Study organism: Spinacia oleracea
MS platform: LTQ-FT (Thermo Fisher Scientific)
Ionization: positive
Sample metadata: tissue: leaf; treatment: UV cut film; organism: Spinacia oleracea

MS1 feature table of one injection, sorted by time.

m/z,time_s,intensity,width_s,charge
308.117,1360,1.2e4,10,-
812.418,1360,1.0e4,60,-
1382.083,1362,1.3e4,27,-
1281.577,1365,2.8e4,8,1
691.078,1365,2.1e4,8,-
394.905,1365,1.3e4,15,-
425.282,1365,1.2e4,23,-
921.427,1365,1.1e4,14,-
460.722,1365,1.1e4,24,-
368.578,1365,9.1e3,21,-
520.276,1366,1.8e4,8,-
633.241,1366,1.6e4,10,-
451.164,1366,1.0e4,5,-
1140.659,1366,9.2e3,28,-
551.854,1366,8.7e3,40,-
1105.510,1368,1.3e4,7,-
541.282,1368,1.2e4,30,-
932.322,1368,9.2e3,13,-
691.089,1370,1.8e4,18,-
429.176,1370,1.7e4,7,-
1103.390,1370,1.1e4,13,-
811.391,1370,8.7e3,13,-
469.354,1372,1.2e4,78,-
309.998,1372,1.1e4,51,-
641.173,1373,1.8e4,9,-
962.416,1373,1.4e4,9,2
382.030,1373,8.2e3,80,-
609.219,1375,3.0e4,9,1
490.229,1375,3.0e4,9,-
935.249,1375,2.6e4,7,1
1283.221,1375,2.1e4,7,3
236.184,1375,2.1e4,24,-
1282.886,1375,2.0e4,7,1
401.601,1375,1.9e4,11,-
935.957,1375,1.6e4,9,2
962.166,1375,1.1e4,11,-
425.287,1375,9.8e3,20,-
691.054,1377,2.4e4,26,-
522.249,1377,1.9e4,13,-
552.846,1377,1.9e4,20,-
502.586,1377,1.6e4,7,-
394.892,1377,1.5e4,11,-
460.706,1377,1.3e4,13,-
368.568,1377,1.0e4,32,-
1047.522,1377,9.7e3,8,-
492.245,1379,3.2e4,10,-
425.270,1379,1.4e4,38,-
391.151,1379,8.3e3,10,-
709.273,1381,9.6e3,10,-
691.064,1383,2.3e4,19,-
614.281,1383,2.1e4,15,-
1123.682,1383,2.0e4,76,-
552.855,1383,1.9e4,29,-
349.186,1383,1.8e4,8,-
789.783,1383,1.8e4,8,-
930.154,1383,1.6e4,14,2
929.904,1383,1.5e4,8,-
394.899,1383,1.4e4,10,-
425.275,1383,1.4e4,26,-
502.595,1383,1.4e4,33,-
1105.673,1383,1.4e4,40,-
1382.080,1383,1.3e4,12,-
460.713,1383,1.3e4,12,-
368.572,1383,9.2e3,26,-
425.093,1385,2.8e4,8,-
650.267,1385,1.9e4,10,1
309.998,1385,1.3e4,23,-
691.034,1387,2.1e4,10,-
614.256,1387,2.1e4,6,-
552.833,1387,1.8e4,8,-
789.751,1387,1.5e4,8,-
394.883,1387,1.3e4,21,-
425.258,1387,1.3e4,10,-
921.370,1387,1.1e4,12,-
460.696,1387,1.0e4,12,-
236.184,1389,2.2e4,12,-
1227.024,1389,1.2e4,11,-
1039.335,1389,1.2e4,6,-
277.742,1389,1.2e4,8,-
416.615,1389,1.1e4,8,-
619.203,1389,8.8e3,8,-
534.249,1393,1.1e4,8,-
691.085,1394,1.6e4,9,-
614.300,1394,1.4e4,7,-
1139.656,1394,1.3e4,76,-
1279.563,1394,1.1e4,11,1
855.331,1394,1.1e4,6,-
854.420,1394,1.1e4,5,-
266.233,1394,8.7e3,38,-
473.202,1394,8.1e3,7,-
789.805,1396,1.3e4,14,-
812.421,1396,1.1e4,32,-
519.208,1396,1.1e4,11,-
552.872,1396,1.1e4,12,-
921.434,1396,9.7e3,17,-
677.136,1398,1.9e4,20,1
1069.340,1400,2.2e4,12,-
614.292,1400,1.5e4,18,-
973.467,1400,1.5e4,10,1
394.904,1400,1.4e4,12,-
502.603,1400,1.2e4,20,-
381.036,1400,1.1e4,105,-
368.576,1400,9.4e3,16,-
1104.709,1400,8.3e3,29,-
519.333,1402,3.1e4,10,1
1119.526,1402,2.6e4,8,1
1299.585,1402,1.9e4,8,1
579.208,1402,1.2e4,8,-
627.287,1402,1.2e4,8,-
677.355,1402,1.2e4,10,-
581.115,1402,1.0e4,8,-
368.565,1402,1.0e4,38,-
394.879,1402,9.3e3,14,-
841.424,1404,2.5e4,10,1
691.037,1404,2.2e4,8,-
614.256,1404,2.2e4,14,-
552.832,1404,1.8e4,12,-
987.481,1404,1.7e4,8,-
1003.479,1404,1.7e4,8,1
921.370,1404,1.4e4,8,-
502.579,1404,1.4e4,18,-
394.885,1404,1.3e4,6,-
460.698,1404,1.2e4,10,-
425.260,1404,1.1e4,10,-
502.571,1404,9.3e3,14,-
1166.562,1406,1.5e4,12,-
933.312,1408,2.5e4,8,-
1075.434,1408,1.6e4,8,1
1043.493,1408,1.3e4,11,2
309.998,1408,9.8e3,22,-
626.246,1412,2.5e4,9,1
622.214,1412,2.2e4,15,1
266.233,1412,9.5e3,15,-
810.889,1414,1.3e4,79,-
1382.063,1414,1.2e4,11,-
839.372,1416,1.7e4,16,1
841.353,1416,1.0e4,7,-
1123.682,1418,2.1e4,61,-
469.354,1418,1.2e4,27,-
552.864,1418,1.2e4,13,-
236.184,1419,2.0e4,24,-
350.117,1421,2.5e4,84,-
785.382,1421,1.2e4,7,-
308.001,1421,1.1e4,33,-
509.130,1423,2.0e4,7,-
614.264,1423,1.9e4,15,-
827.409,1423,8.8e3,7,1
691.044,1425,2.1e4,11,-
552.839,1425,1.7e4,13,-
789.765,1425,1.7e4,27,-
394.888,1425,1.4e4,20,-
425.264,1425,1.4e4,13,-
502.582,1425,1.3e4,13,-
460.702,1425,1.2e4,13,-
878.403,1427,1.7e4,7,-
921.414,1427,1.4e4,18,-
1025.506,1427,1.2e4,9,2
1105.690,1427,1.2e4,18,-
425.285,1427,8.9e3,9,-
903.388,1428,2.5e4,7,1
614.281,1428,2.1e4,36,-
1124.686,1428,1.5e4,55,-
1039.469,1428,1.5e4,9,1
691.032,1428,1.3e4,9,-
552.830,1428,1.2e4,39,-
431.184,1428,1.0e4,9,-
933.454,1428,8.8e3,9,-
1091.531,1430,1.6e4,5,-
541.282,1430,1.4e4,29,-
269.139,1430,1.2e4,20,-
721.283,1430,1.2e4,5,-
839.337,1430,1.1e4,20,-
665.391,1430,8.7e3,9,-
455.192,1432,2.0e4,9,-
552.849,1432,1.6e4,27,-
855.331,1432,8.7e3,12,-
691.063,1434,2.2e4,22,-
425.274,1434,1.4e4,18,-
899.374,1434,1.1e4,7,1
308.124,1434,9.5e3,7,-
368.571,1434,9.5e3,11,-
695.365,1434,9.0e3,11,1
693.278,1436,9.4e3,12,-
1119.526,1437,1.3e4,9,1
551.353,1439,1.4e4,20,-
833.215,1439,1.2e4,9,-
368.566,1439,8.3e3,33,-
408.609,1441,1.8e4,9,-
950.445,1441,1.4e4,12,2
502.589,1441,1.3e4,64,-
1382.077,1441,1.2e4,50,-
889.341,1441,1.1e4,11,1
540.948,1444,2.5e4,18,-
614.261,1444,2.0e4,17,-
789.763,1444,1.7e4,15,-
1139.656,1444,1.3e4,42,1
236.183,1444,9.6e3,13,-
368.559,1444,8.2e3,27,-
855.404,1446,1.3e4,11,1
469.354,1446,1.2e4,16,-
